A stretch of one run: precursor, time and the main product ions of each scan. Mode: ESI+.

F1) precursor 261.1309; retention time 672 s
mz_array = [80.9482, 81.0635, 151.1278, 184.8862, 191.9745, 214.8661, 219.1009, 228.8914, 230.8627, 232.1471, 261.1313]
intensity_array = [83, 126, 71, 126, 153, 47, 110, 114, 75, 98, 999]

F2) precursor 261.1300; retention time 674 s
mz_array = [152.9657, 163.0805, 180.1017, 245.0623, 248.9062, 258.0519, 259.0541, 259.1637, 261.1302]
intensity_array = [87, 70, 63, 49, 42, 77, 63, 63, 999]

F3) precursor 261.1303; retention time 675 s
mz_array = [80.9462, 118.9636, 149.0966, 168.0344, 187.9855, 261.1299]
intensity_array = [68, 58, 62, 81, 58, 999]

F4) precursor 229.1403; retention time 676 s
mz_array = [80.9470, 107.9505, 135.0401, 149.0751, 163.9653, 172.0888, 181.9727, 187.0500, 189.1165, 190.8983, 211.1184, 229.1383]
intensity_array = [52, 44, 49, 129, 38, 77, 66, 71, 93, 74, 63, 999]

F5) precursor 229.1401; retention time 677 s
mz_array = [90.9756, 149.0729, 169.0927, 184.8841, 185.1662, 188.0869, 191.0872, 196.9770, 203.8850, 211.1312, 229.1427]
intensity_array = [121, 92, 76, 67, 70, 92, 83, 73, 89, 60, 999]

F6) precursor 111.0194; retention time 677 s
mz_array = [83.9923, 88.0047, 97.0095, 98.0082, 100.0153, 101.8676, 102.9481, 106.0131, 106.0854, 109.0177, 111.0198]
intensity_array = [158, 431, 946, 221, 205, 63, 158, 999, 68, 694, 168]

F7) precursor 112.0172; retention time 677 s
mz_array = [78.9956, 88.0013, 89.0022, 97.0072, 98.0070, 100.0123, 100.0996, 106.0131, 107.0121, 109.0139]
intensity_array = [219, 638, 135, 999, 193, 541, 206, 857, 148, 580]

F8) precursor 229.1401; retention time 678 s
mz_array = [90.9768, 119.9761, 127.0487, 146.1132, 148.0766, 184.8883, 229.1399]
intensity_array = [76, 153, 76, 105, 47, 142, 999]

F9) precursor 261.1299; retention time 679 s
mz_array = [82.9406, 90.9683, 161.0869, 184.8914, 194.0230, 232.9098, 245.0971, 261.1306]
intensity_array = [68, 82, 52, 107, 76, 54, 58, 999]

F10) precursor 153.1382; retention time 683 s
mz_array = [152.0410, 152.1194, 153.0209, 153.0660, 153.1378]
intensity_array = [110, 226, 120, 168, 999]

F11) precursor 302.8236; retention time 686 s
mz_array = [87.9755, 134.9676, 137.0541, 162.9094, 163.9078, 184.8876, 185.8888, 189.0843, 212.2368, 216.8683, 228.1011, 258.1092, 261.8990, 280.0049, 289.1182, 301.1218, 301.1878, 302.8224]
intensity_array = [148, 200, 170, 999, 215, 148, 200, 170, 200, 118, 229, 118, 163, 296, 259, 207, 281, 126]

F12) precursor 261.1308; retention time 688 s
mz_array = [125.0440, 132.9892, 184.8913, 203.0950, 237.9924, 244.1536, 261.1313]
intensity_array = [109, 87, 50, 91, 100, 37, 999]

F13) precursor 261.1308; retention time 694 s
mz_array = [115.9635, 120.9658, 165.0939, 175.1520, 177.1116, 218.0964, 238.0097, 241.1436, 245.0808, 261.1307]
intensity_array = [78, 50, 58, 72, 55, 75, 80, 67, 75, 999]

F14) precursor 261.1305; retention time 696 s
mz_array = [90.9787, 165.0866, 166.1592, 180.0586, 185.9206, 206.1168, 220.1679, 220.8579, 232.0741, 238.8755, 243.0273, 245.1517, 258.8914, 259.1795, 261.1320]
intensity_array = [69, 47, 47, 92, 36, 36, 86, 64, 78, 80, 61, 69, 55, 69, 999]

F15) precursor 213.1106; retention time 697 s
mz_array = [83.0192, 85.0502, 137.1311, 213.1115]
intensity_array = [78, 78, 78, 999]

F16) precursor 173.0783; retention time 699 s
mz_array = [106.9502, 130.0630, 133.9304, 145.0560, 158.0787, 173.0773]
intensity_array = [67, 44, 46, 50, 61, 999]

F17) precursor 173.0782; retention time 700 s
mz_array = [130.0580, 169.9499, 173.0775]
intensity_array = [95, 129, 999]

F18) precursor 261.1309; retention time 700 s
mz_array = [80.9495, 121.0623, 149.0818, 202.8508, 218.9859, 231.9059, 238.8750, 261.1302]
intensity_array = [109, 35, 57, 42, 59, 55, 28, 999]

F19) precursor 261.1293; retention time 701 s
mz_array = [80.9487, 116.9715, 136.0865, 150.1013, 190.8782, 193.0112, 217.1965, 220.8619, 245.0674, 259.0992, 261.1324]
intensity_array = [66, 33, 81, 43, 53, 45, 61, 58, 53, 30, 999]

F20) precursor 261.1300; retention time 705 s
mz_array = [82.9467, 117.9619, 131.0486, 145.0168, 161.0903, 165.9044, 174.9992, 181.9247, 184.0407, 202.0484, 202.8959, 210.8856, 236.8873, 244.1116, 245.0582, 246.9069, 259.1174, 261.1300]
intensity_array = [118, 123, 114, 168, 109, 64, 64, 91, 100, 104, 95, 95, 54, 100, 95, 64, 204, 999]

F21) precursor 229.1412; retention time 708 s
mz_array = [90.9759, 163.9626, 165.9609, 181.9742, 186.9791, 204.9920, 206.9811, 227.0923, 229.1407]
intensity_array = [135, 84, 39, 57, 81, 52, 54, 39, 999]

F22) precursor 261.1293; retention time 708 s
mz_array = [80.9423, 190.9808, 192.8707, 215.8919, 220.8685, 221.1094, 227.0560, 254.9032, 256.8899, 259.1817, 261.1291]
intensity_array = [71, 111, 57, 67, 165, 91, 91, 94, 57, 77, 999]

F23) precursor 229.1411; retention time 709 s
mz_array = [145.0710, 147.0438, 149.0682, 163.0031, 163.9573, 184.8905, 188.1130, 229.1411]
intensity_array = [57, 64, 40, 85, 118, 125, 45, 999]

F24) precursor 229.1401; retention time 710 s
mz_array = [119.9725, 148.0873, 159.9687, 177.1120, 181.9747, 186.9782, 229.1426]
intensity_array = [69, 58, 44, 60, 74, 110, 999]

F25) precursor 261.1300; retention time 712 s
mz_array = [80.9480, 90.9769, 118.0710, 162.9091, 184.8898, 194.0159, 201.0065, 202.0957, 203.0786, 213.2393, 219.1123, 219.1265, 220.0999, 220.1517, 224.0550, 228.8903, 230.0411, 236.8863, 259.1206, 261.1338]
intensity_array = [52, 86, 107, 61, 64, 82, 52, 61, 76, 73, 76, 76, 55, 64, 76, 43, 61, 76, 61, 999]

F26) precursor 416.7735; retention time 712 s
mz_array = [80.9473, 90.9770, 115.9650, 119.0667, 170.0355, 190.8823, 190.9040, 200.9181, 242.8526, 248.8566, 284.8138, 298.9686, 310.9253, 359.1412, 368.7966, 370.9782, 372.6892, 373.7625, 375.9500, 394.8567, 414.3471, 415.2283]
intensity_array = [999, 216, 120, 92, 80, 128, 164, 108, 132, 92, 84, 64, 92, 96, 72, 72, 80, 96, 80, 88, 128, 72]

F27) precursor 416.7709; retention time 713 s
mz_array = [80.9473, 82.9424, 90.9768, 107.9649, 168.0423, 188.0786, 190.9010, 191.8995, 208.8198, 208.9128, 216.9222, 226.9513, 260.8435, 268.1831, 284.8134, 285.8226, 295.0706, 298.1619, 373.3347, 374.9967, 414.2955, 415.0192]
intensity_array = [999, 80, 77, 238, 117, 67, 161, 87, 111, 77, 74, 74, 121, 70, 77, 80, 94, 67, 70, 84, 74, 74]

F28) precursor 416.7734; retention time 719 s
mz_array = [80.9473, 82.9434, 90.9730, 107.9698, 140.9044, 166.0784, 171.1014, 182.8663, 184.8923, 190.8982, 216.9206, 223.8798, 247.9548, 249.0303, 249.1144, 279.1038, 298.9101, 300.8076, 376.0418, 414.2850, 414.9362, 415.1606]
intensity_array = [999, 235, 68, 76, 85, 87, 63, 68, 60, 98, 71, 104, 60, 63, 63, 63, 63, 65, 71, 213, 79, 60]

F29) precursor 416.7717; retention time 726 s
mz_array = [80.9476, 82.9449, 107.9677, 128.9492, 180.8689, 181.8792, 184.8929, 190.8999, 226.9506, 242.8548, 248.8559, 252.8732, 284.7686, 291.8659, 300.8097, 304.8444, 348.9836, 352.7973, 368.7884, 377.1202, 399.2188, 415.2225]
intensity_array = [999, 269, 143, 51, 102, 92, 239, 75, 61, 133, 55, 37, 61, 65, 55, 82, 68, 61, 160, 89, 78, 72]

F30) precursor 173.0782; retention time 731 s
mz_array = [130.0574, 151.0982, 173.0769]
intensity_array = [51, 56, 999]

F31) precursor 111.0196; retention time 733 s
mz_array = [88.0056, 97.0102, 100.0106, 106.0149, 107.0291, 109.0189]
intensity_array = [284, 278, 201, 999, 215, 444]

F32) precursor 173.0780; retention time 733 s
mz_array = [130.0586, 131.0662, 142.0218, 151.9385, 173.0782]
intensity_array = [116, 103, 85, 50, 999]

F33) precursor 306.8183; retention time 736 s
mz_array = [80.9480, 82.9439, 134.0379, 138.9062, 140.9031, 162.9073, 165.1013, 184.8801, 186.8824, 188.8907, 190.0434, 194.0486, 220.9556, 246.0522, 255.9036, 265.0041, 287.9847, 289.1572, 305.0367, 305.1537, 305.2343, 305.3039]
intensity_array = [839, 201, 103, 642, 366, 85, 107, 89, 98, 125, 103, 76, 103, 85, 107, 80, 71, 107, 85, 999, 112, 107]

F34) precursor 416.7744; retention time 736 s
mz_array = [80.9476, 82.9448, 135.0007, 152.8226, 168.0384, 190.9005, 202.8950, 203.8944, 208.9164, 218.0535, 242.8450, 248.8651, 249.8625, 256.1360, 258.8868, 312.8297, 346.1410, 346.7905, 350.8214, 397.1495, 414.3195, 415.2524]
intensity_array = [999, 436, 87, 133, 73, 196, 83, 70, 77, 70, 120, 80, 90, 70, 107, 80, 83, 73, 87, 97, 130, 180]

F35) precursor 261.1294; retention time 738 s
mz_array = [80.9468, 92.9783, 135.0020, 147.0556, 151.0611, 165.0865, 170.9960, 185.0568, 200.0960, 219.9873, 220.8194, 220.8606, 230.8611, 237.9959, 238.8801, 256.8870, 261.1309]
intensity_array = [103, 135, 55, 71, 166, 91, 55, 115, 83, 59, 87, 75, 75, 75, 71, 63, 999]

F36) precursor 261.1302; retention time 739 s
mz_array = [90.9744, 152.9862, 154.9543, 176.0013, 184.8899, 192.8747, 215.0683, 220.8634, 227.0487, 235.8716, 240.0098, 243.0806, 261.1307]
intensity_array = [132, 51, 49, 73, 49, 39, 51, 46, 44, 63, 97, 68, 999]

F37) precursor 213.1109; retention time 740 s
mz_array = [154.0867, 172.0906, 196.1314, 213.1130]
intensity_array = [114, 95, 127, 999]

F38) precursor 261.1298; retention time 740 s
mz_array = [142.0628, 178.1031, 184.8859, 191.1634, 203.0595, 218.9630, 220.8563, 220.9529, 239.8778, 244.1160, 245.0569, 246.1501, 261.1312]
intensity_array = [71, 91, 75, 151, 115, 139, 166, 52, 83, 83, 103, 59, 999]

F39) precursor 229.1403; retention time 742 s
mz_array = [108.0435, 119.9312, 119.9721, 121.9722, 148.0883, 149.0708, 158.9644, 181.0051, 181.9733, 184.8900, 186.9803, 190.0964, 200.9712, 202.8994, 204.9880, 211.1269, 214.1513, 229.1387]
intensity_array = [26, 57, 75, 33, 47, 45, 57, 51, 53, 77, 29, 41, 26, 41, 31, 57, 47, 999]

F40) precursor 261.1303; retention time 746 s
mz_array = [80.9426, 82.9448, 90.9755, 139.0910, 202.9280, 203.1267, 210.8856, 217.0610, 220.1168, 224.8769, 233.8923, 255.8998, 261.1306]
intensity_array = [36, 62, 134, 53, 45, 93, 67, 43, 60, 48, 50, 45, 999]

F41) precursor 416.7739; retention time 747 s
mz_array = [80.9465, 82.9427, 90.9774, 117.0308, 132.9889, 158.9643, 162.9939, 188.0631, 190.9032, 192.9049, 208.9128, 239.0029, 239.9680, 247.1210, 252.8689, 253.8692, 296.1561, 334.7954, 414.2751, 414.3290, 415.1211, 415.1884]
intensity_array = [999, 67, 77, 104, 70, 70, 80, 77, 538, 67, 77, 107, 70, 80, 84, 74, 77, 97, 104, 67, 110, 70]

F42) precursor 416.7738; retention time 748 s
mz_array = [80.9473, 135.0035, 163.0048, 190.8990, 193.8993, 216.9155, 217.0933, 252.8724, 258.8919, 264.8544, 268.9661, 282.9427, 284.8143, 284.8925, 300.1098, 332.8117, 347.1098, 357.9734, 368.7946, 409.7848, 414.9812, 415.2425]
intensity_array = [999, 67, 96, 64, 124, 96, 74, 57, 85, 81, 81, 78, 71, 64, 67, 60, 71, 85, 71, 156, 81, 96]

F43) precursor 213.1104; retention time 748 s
mz_array = [130.0612, 145.0720, 213.1107]
intensity_array = [129, 55, 999]

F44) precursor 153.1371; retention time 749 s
mz_array = [84.0742, 110.0745, 136.9238, 153.1365]
intensity_array = [65, 74, 58, 999]

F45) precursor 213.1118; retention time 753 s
mz_array = [130.0855, 147.0890, 167.0686, 173.0950, 195.1288, 211.0976, 213.1110]
intensity_array = [95, 77, 63, 91, 81, 67, 999]

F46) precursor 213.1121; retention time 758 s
mz_array = [89.0560, 166.9545, 167.0931, 199.1225, 213.1084]
intensity_array = [105, 110, 96, 96, 999]

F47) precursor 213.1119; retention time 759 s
mz_array = [122.0640, 125.1054, 153.1249, 172.0837, 213.1120]
intensity_array = [125, 84, 50, 159, 999]

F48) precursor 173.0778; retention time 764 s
mz_array = [130.0603, 133.9265, 173.0770]
intensity_array = [137, 58, 999]

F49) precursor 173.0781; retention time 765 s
mz_array = [130.0596, 173.0790]
intensity_array = [265, 999]

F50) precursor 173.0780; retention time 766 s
mz_array = [85.0718, 130.0582, 132.0703, 153.9300, 156.0816, 173.0778]
intensity_array = [69, 315, 126, 49, 57, 999]

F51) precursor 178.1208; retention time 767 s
mz_array = [119.0459, 138.1087, 151.0558, 151.0966, 153.9277, 159.9661, 178.1235]
intensity_array = [99, 87, 95, 119, 111, 99, 999]

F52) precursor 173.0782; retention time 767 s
mz_array = [143.0491, 162.9459, 169.9483, 173.0773]
intensity_array = [29, 34, 67, 999]

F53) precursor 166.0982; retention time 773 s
mz_array = [80.9482, 107.0685, 124.0865, 125.0788, 129.9665, 148.0860, 149.0200, 150.1881, 166.1013]
intensity_array = [89, 106, 527, 255, 68, 98, 111, 55, 999]

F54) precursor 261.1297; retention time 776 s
mz_array = [80.9458, 90.9755, 118.9682, 164.1012, 165.0863, 175.1116, 194.0076, 214.9850, 220.1297, 221.9855, 237.9854, 238.0089, 238.8857, 240.8752, 243.8826, 244.1143, 261.1303]
intensity_array = [69, 69, 52, 62, 62, 81, 64, 44, 44, 64, 62, 96, 49, 62, 57, 57, 999]

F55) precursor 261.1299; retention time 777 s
mz_array = [98.9064, 104.0067, 116.9673, 134.0239, 190.0996, 191.8974, 192.8723, 200.1309, 203.0560, 205.1394, 210.8871, 220.8647, 223.8941, 236.8782, 244.1163, 251.9116, 259.1127, 259.2856, 261.1324]
intensity_array = [142, 55, 52, 74, 52, 52, 87, 65, 65, 65, 98, 68, 55, 33, 57, 112, 33, 87, 999]

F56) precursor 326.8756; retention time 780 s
mz_array = [80.9468, 82.9433, 90.9762, 115.9633, 146.9117, 158.9630, 184.8863, 190.9037, 216.9208, 222.8595, 230.8705, 233.9034, 243.8855, 245.8825, 258.8882, 260.0631, 260.9087, 261.8894, 263.8875, 279.9067, 284.8260, 302.9380]
intensity_array = [228, 75, 999, 69, 69, 247, 69, 97, 269, 69, 108, 125, 155, 117, 75, 80, 75, 208, 75, 103, 80, 72]

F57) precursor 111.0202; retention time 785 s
mz_array = [78.9978, 88.0042, 97.0104, 106.0174]
intensity_array = [444, 999, 777, 610]

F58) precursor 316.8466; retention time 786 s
mz_array = [80.9471, 82.9458, 90.9753, 108.9851, 134.0140, 146.9064, 148.9370, 148.9818, 158.9599, 164.0043, 185.0004, 190.9033, 198.8627, 206.9174, 230.9966, 251.0155, 258.9340, 259.0546, 269.8689, 279.2418, 315.1503, 315.2032]
intensity_array = [999, 209, 503, 88, 98, 105, 364, 169, 71, 67, 61, 61, 78, 61, 101, 182, 74, 71, 84, 135, 118, 78]

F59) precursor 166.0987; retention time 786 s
mz_array = [84.0448, 107.0558, 120.9817, 121.9723, 123.0940, 124.0846, 125.0876, 132.9803, 149.0820, 166.0965]
intensity_array = [103, 95, 120, 83, 103, 623, 202, 91, 120, 999]

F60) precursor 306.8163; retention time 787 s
mz_array = [80.9454, 82.9456, 136.0842, 164.9064, 170.0340, 173.0691, 180.8645, 190.8711, 213.2348, 219.1218, 239.1149, 242.8435, 246.8426, 260.8890, 264.9985, 304.6870, 305.0853, 305.1598, 305.2938]
intensity_array = [427, 188, 69, 90, 83, 109, 116, 72, 98, 76, 58, 62, 76, 72, 101, 40, 148, 999, 83]

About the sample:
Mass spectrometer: maXis
Run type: pooled QC
Project: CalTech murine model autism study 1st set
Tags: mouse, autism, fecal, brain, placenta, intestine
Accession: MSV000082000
